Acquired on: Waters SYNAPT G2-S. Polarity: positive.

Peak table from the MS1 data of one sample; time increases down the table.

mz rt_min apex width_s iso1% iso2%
413.2639 6.96 1.7e3 225 - -
657.3495 6.96 1.6e3 34 - -
631.1239 7.02 8.4e3 17 - -
681.3451 7.02 8.0e3 25 - -
533.2760 7.02 6.7e3 35 - -
631.3199 7.02 5.8e3 30 - -
525.6050 7.02 5.6e3 26 145 -
639.3156 7.02 3.9e3 60 - -
794.9032 7.02 3.3e3 21 - -
718.3577 7.02 3.1e3 26 - -
703.3461 7.02 2.7e3 26 - -
785.3940 7.02 2.4e3 39 - -
167.9170 7.02 2.2e3 238 - -
597.3067 7.02 2.2e3 26 - -
733.3724 7.02 2.1e3 34 - -
677.3338 7.02 2.0e3 35 - -
556.2686 7.02 1.9e3 47 - -
619.3313 7.11 8.8e3 17 - -
467.2436 7.11 5.6e3 12 - -
445.2619 7.11 3.8e3 21 - -
749.3680 7.11 3.2e3 34 - -
634.3181 7.11 2.5e3 55 - -
643.3105 7.11 2.2e3 21 - -
705.3400 7.11 1.9e3 34 - -
539.2576 7.11 1.9e3 34 - -
818.3933 7.11 1.8e3 73 - -
690.3169 7.11 1.8e3 26 - -
585.2873 7.11 1.6e3 42 - -
709.3672 7.17 3.4e3 34 - -
716.3618 7.17 2.8e3 25 - -
697.3325 7.17 2.5e3 52 66 -
793.7828 7.17 2.5e3 23 - -
528.2783 7.17 2.3e3 25 - -
654.3236 7.17 2.3e3 42 - -
785.3702 7.17 2.1e3 44 - -
706.3330 7.17 1.9e3 47 - -
751.3616 7.17 1.6e3 30 - -
712.3602 7.25 7.5e3 21 - -
519.2649 7.25 6.3e3 25 - -
517.2643 7.25 5.2e3 17 70 -
596.3027 7.25 4.8e3 72 - -
665.3438 7.25 4.4e3 72 - -
689.3407 7.25 4.0e3 106 - -
724.3473 7.25 3.6e3 30 - -
512.7791 7.25 3.2e3 17 - -
763.3604 7.25 3.0e3 23 - -
791.3712 7.25 2.9e3 34 - -
620.6578 7.25 2.8e3 30 - -
133.0611 7.25 2.7e3 153 - -
710.3269 7.25 2.1e3 21 - -
634.2922 7.25 2.1e3 21 - -
731.3762 7.25 1.9e3 17 - -
638.3397 7.25 1.7e3 23 - -
793.1783 7.31 6.1e3 21 - -
792.9755 7.31 5.8e3 26 - -
793.5773 7.31 4.1e3 42 - -
769.3604 7.31 3.6e3 39 54 -
617.3159 7.31 3.2e3 47 - -
767.3586 7.31 2.3e3 26 - -
731.3539 7.31 2.2e3 37 - -
755.7633 7.31 2.0e3 17 - -
297.0573 7.31 1.4e3 21 - -
640.8146 7.40 4.3e3 30 - -
755.5631 7.40 3.6e3 21 - -
791.3579 7.40 3.3e3 30 - -
623.3137 7.40 3.2e3 21 - -
792.7791 7.40 3.1e3 17 - -
726.3331 7.40 2.8e3 26 - -
523.2804 7.40 2.6e3 25 - -
786.3671 7.40 2.5e3 51 - -
701.3320 7.40 2.3e3 21 - -
608.2988 7.40 2.3e3 21 - -
579.3016 7.40 2.0e3 34 - -
791.1746 7.40 1.9e3 17 - -
590.2982 7.40 1.9e3 26 - -
743.3490 7.46 4.2e3 47 - -
651.8020 7.46 3.4e3 39 - -
550.2856 7.46 2.9e3 30 - -
843.4089 7.46 2.3e3 30 - -
747.3544 7.46 2.2e3 34 - -
702.3569 7.52 9.3e3 47 - -
692.9358 7.52 8.8e3 26 - -
606.4437 7.52 7.9e3 26 - -
544.2891 7.52 5.3e3 39 - -
819.0799 7.52 5.0e3 30 - -
652.3048 7.52 4.8e3 21 - -
635.3135 7.52 2.7e3 39 - -
546.2811 7.52 2.7e3 35 - -
783.8482 7.52 2.5e3 39 - -
619.3191 7.60 9.1e3 26 - -
792.9057 7.60 8.0e3 23 - -
660.3400 7.60 8.0e3 42 - -
642.7606 7.60 7.9e3 23 - -
780.3762 7.60 7.3e3 44 - -
668.3371 7.60 7.2e3 30 - -
797.5682 7.60 5.8e3 21 - -
619.0654 7.60 5.5e3 21 - -
576.0479 7.60 5.5e3 18 - -
702.0708 7.60 5.3e3 23 - -
619.1901 7.60 5.2e3 34 - -
682.3455 7.60 4.8e3 30 - -
695.3626 7.60 4.7e3 34 - -
707.7886 7.60 4.6e3 18 - -
694.3475 7.60 4.3e3 18 - -
614.3145 7.60 3.5e3 42 - -
618.9352 7.60 3.4e3 26 - -
816.4137 7.60 2.6e3 18 - -
680.3171 7.60 2.3e3 30 - -
689.3513 7.67 7.5e3 34 - -
658.3345 7.67 7.2e3 46 - -
707.9340 7.67 5.3e3 30 - -
698.3626 7.67 3.7e3 26 - -
707.3680 7.67 3.4e3 25 - -
740.3567 7.67 3.1e3 46 - -
704.3547 7.67 2.7e3 60 - -
761.3751 7.67 2.7e3 77 - -
606.5706 7.75 7.4e3 26 - -
606.3175 7.75 6.9e3 42 48 -
693.0760 7.75 6.2e3 30 - -
606.6951 7.75 5.9e3 21 - -
819.4078 7.75 4.9e3 46 - -
598.3065 7.75 4.9e3 51 - -
641.3167 7.75 4.6e3 42 - -
574.2868 7.75 4.0e3 21 - -
745.3731 7.75 4.0e3 51 - -
601.3079 7.75 3.8e3 39 - -
626.3238 7.75 3.6e3 39 - -
525.2780 7.75 3.4e3 30 - -
798.4003 7.75 3.2e3 47 - -
730.3706 7.75 3.0e3 77 - -
595.2933 7.75 2.6e3 42 - -
674.3256 7.75 2.3e3 51 - -
783.3676 7.75 2.1e3 65 - -
762.3620 7.75 2.0e3 30 - -
677.6307 7.81 8.6e3 21 - -
661.5418 7.81 8.2e3 23 - -
695.3491 7.81 8.1e3 25 - -
779.3844 7.81 7.5e3 35 - -
677.3442 7.81 7.1e3 30 - -
547.1216 7.81 7.0e3 23 - -
566.1706 7.81 7.0e3 16 - -
847.8942 7.81 6.9e3 16 110 -
576.2935 7.81 6.0e3 39 - -
681.0628 7.81 5.8e3 26 - -
723.3632 7.81 5.8e3 30 - -
593.3066 7.81 5.0e3 39 - -
592.3069 7.81 4.7e3 39 - -
682.0139 7.81 4.7e3 23 - -
703.3598 7.81 4.0e3 42 - -
639.3360 7.81 3.7e3 25 - -
703.7842 7.81 3.6e3 21 - -
676.3466 7.81 3.3e3 72 - -
709.3468 7.81 3.3e3 21 - -
626.3117 7.81 3.2e3 39 - -
793.0784 7.81 3.1e3 17 - -
746.3803 7.81 3.1e3 42 - -
684.7771 7.81 3.1e3 21 - -
574.3020 7.81 3.0e3 21 - -
668.3193 7.81 2.6e3 90 - -
616.3079 7.81 2.5e3 42 - -
675.3431 7.81 2.5e3 26 - -
640.3170 7.81 2.5e3 30 - -
650.3338 7.81 2.4e3 69 - -
777.5626 7.81 2.2e3 26 - -
581.3101 7.90 3.0e3 42 - -
691.3458 7.90 2.8e3 85 - -
765.3760 7.90 2.3e3 56 - -
603.3192 7.90 2.2e3 34 - -
729.3426 7.90 2.2e3 72 - -
646.6218 7.96 9.3e3 21 - -
646.4774 7.96 6.5e3 21 - -
754.3912 7.96 5.8e3 25 - -
681.2039 7.96 5.4e3 30 - -
594.6106 7.96 5.2e3 17 - -
566.2961 7.96 4.8e3 21 - -
683.3505 7.96 3.4e3 47 - -
705.3626 7.96 3.2e3 51 - -
130.9666 7.96 3.1e3 357 - -
660.3267 7.96 2.6e3 46 - -
646.7663 8.02 9.4e3 21 - -
593.0543 8.02 7.5e3 21 - -
754.5563 8.02 5.1e3 17 - -
595.2808 8.02 3.6e3 30 - -
645.3128 8.02 2.9e3 56 - -
768.3866 8.02 2.9e3 42 - -
680.3482 8.02 2.2e3 46 - -
604.3057 8.02 2.1e3 60 - -
827.4154 8.02 2.1e3 30 - -
664.3086 8.02 1.8e3 47 - -
727.3540 8.10 8.8e3 42 - -
190.9329 8.10 6.0e3 364 - -
734.3573 8.10 4.3e3 95 - -
598.2923 8.10 2.9e3 35 - -
685.3444 8.10 2.4e3 89 - -
837.4102 8.10 2.4e3 93 - -
692.3268 8.10 2.3e3 67 - -
660.3144 8.10 2.0e3 39 - -
793.3845 8.16 9.0e3 21 - -
755.3655 8.16 8.9e3 21 - -
687.3451 8.16 8.6e3 21 - -
